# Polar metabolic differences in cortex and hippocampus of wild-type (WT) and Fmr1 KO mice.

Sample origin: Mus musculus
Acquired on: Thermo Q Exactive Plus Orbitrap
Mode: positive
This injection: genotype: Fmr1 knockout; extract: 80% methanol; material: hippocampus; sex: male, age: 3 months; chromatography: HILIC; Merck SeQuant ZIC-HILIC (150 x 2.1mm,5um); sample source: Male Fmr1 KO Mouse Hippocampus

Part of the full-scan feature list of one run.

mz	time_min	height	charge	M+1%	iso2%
146.081	7.10	7.2e6	-	-	-
190.144	7.10	2.1e6	1	15	-
144.065	7.10	1.2e6	-	-	-
122.081	7.13	1.4e7	-	-	-
161.092	7.13	2.1e6	-	-	-
162.097	7.15	1.3e6	-	-	-
162.123	7.18	1.4e6	-	-	-
162.099	7.18	1.2e6	-	-	-
161.137	7.20	6.0e6	-	-	-
163.109	7.20	4.4e6	-	-	-
102.092	7.20	3.6e6	-	-	-
87.044	7.20	2.8e6	-	-	-
162.112	7.22	1.2e9	1	8	1
146.117	7.22	1.8e8	1	0	-
160.133	7.22	6.9e7	1	0	2
147.121	7.22	1.4e7	1	4	-
103.039	7.22	1.6e6	-	-	-
175.108	7.25	1.3e7	-	-	-
385.128	7.25	4.6e6	1	14	-
162.107	7.27	6.9e6	-	-	-
162.091	7.30	2.3e6	-	-	-
162.132	7.30	1.6e6	-	-	-
146.112	7.30	1.2e6	-	-	-
175.108	7.34	1.9e7	1	9	-
173.092	7.37	2.2e6	-	-	-
112.076	7.39	1.2e6	-	-	-
166.053	7.42	4.1e6	-	-	-
574.094	7.46	1.6e7	1	18	5
123.055	7.46	3.7e6	-	-	-
276.144	7.46	2.2e6	1	14	-
104.071	7.49	2.5e6	1	6	-
344.091	7.49	1.2e6	1	14	-
212.095	7.51	1.4e7	1	8	5
118.086	7.53	7.3e6	-	-	-
247.058	7.53	7.2e6	1	7	-
180.087	7.53	2.9e6	1	8	-
88.076	7.53	2.7e6	-	-	-
157.080	7.53	1.7e6	-	-	-
262.128	7.53	1.4e6	1	12	-
269.039	7.53	1.1e6	-	-	-
98.985	7.56	2.1e6	-	-	-
322.106	7.56	1.6e6	1	12	-
176.092	7.56	1.3e6	1	9	-
259.092	7.58	2.9e6	1	10	-
241.129	7.61	6.5e6	1	11	3
300.165	7.61	1.9e6	1	12	-
277.089	7.63	1.3e6	1	11	-
205.068	7.65	1.3e6	-	-	-
248.113	7.68	2.2e6	1	10	-
191.103	7.73	7.0e6	1	7	-
380.112	7.73	2.3e6	-	-	-
332.095	7.73	1.3e6	-	-	-
280.092	7.75	1.3e6	-	-	-
689.047	7.75	1.1e6	-	-	-
666.131	7.77	4.6e6	1	30	11
265.085	7.77	1.1e6	-	-	-
174.087	7.80	3.9e6	-	-	-
88.076	7.80	2.6e6	1	7	-
336.087	7.80	1.9e6	-	-	-
255.145	7.80	1.9e6	1	20	-
768.122	7.80	1.8e6	1	36	-
184.073	7.82	2.4e6	-	-	-
258.110	7.85	4.0e8	1	8	1
104.107	7.85	1.3e7	1	7	-
133.074	7.85	7.0e6	-	-	-
118.086	7.85	4.6e6	-	-	-
515.212	7.85	2.2e6	1	19	-
259.107	7.85	1.5e6	-	-	-
274.092	7.87	9.8e6	1	13	-
310.113	7.87	8.5e6	-	-	-
292.102	7.87	5.7e6	1	12	-
132.060	7.87	1.5e6	-	-	-
106.087	7.87	1.5e6	-	-	-
258.124	7.89	2.5e6	-	-	-
74.061	7.89	1.4e6	-	-	-
284.106	7.89	1.1e6	-	-	-
132.065	7.92	2.0e6	-	-	-
746.550	7.92	1.3e6	-	-	-
114.066	7.94	1.2e7	-	-	-
132.077	7.96	1.6e9	1	3	-
120.066	7.96	4.8e6	1	7	-
102.055	7.96	1.2e6	-	-	-
390.183	7.99	1.4e6	-	-	-
695.132	7.99	1.2e6	-	-	-
348.070	8.01	6.9e7	1	11	2
156.077	8.01	3.1e6	-	-	-
132.089	8.03	2.6e6	-	-	-
389.179	8.06	1.1e7	-	-	-
132.091	8.06	3.1e6	-	-	-
133.080	8.08	9.3e7	-	-	-
90.055	8.10	4.7e7	-	-	-
114.066	8.10	2.6e7	-	-	-
132.082	8.10	1.5e7	-	-	-
132.069	8.10	4.3e6	-	-	-
132.125	8.10	2.4e6	-	-	-
132.093	8.13	4.8e6	-	-	-
132.066	8.13	3.3e6	-	-	-
132.086	8.13	2.7e6	-	-	-
132.083	8.15	7.1e6	-	-	-
132.028	8.15	2.3e6	-	-	-
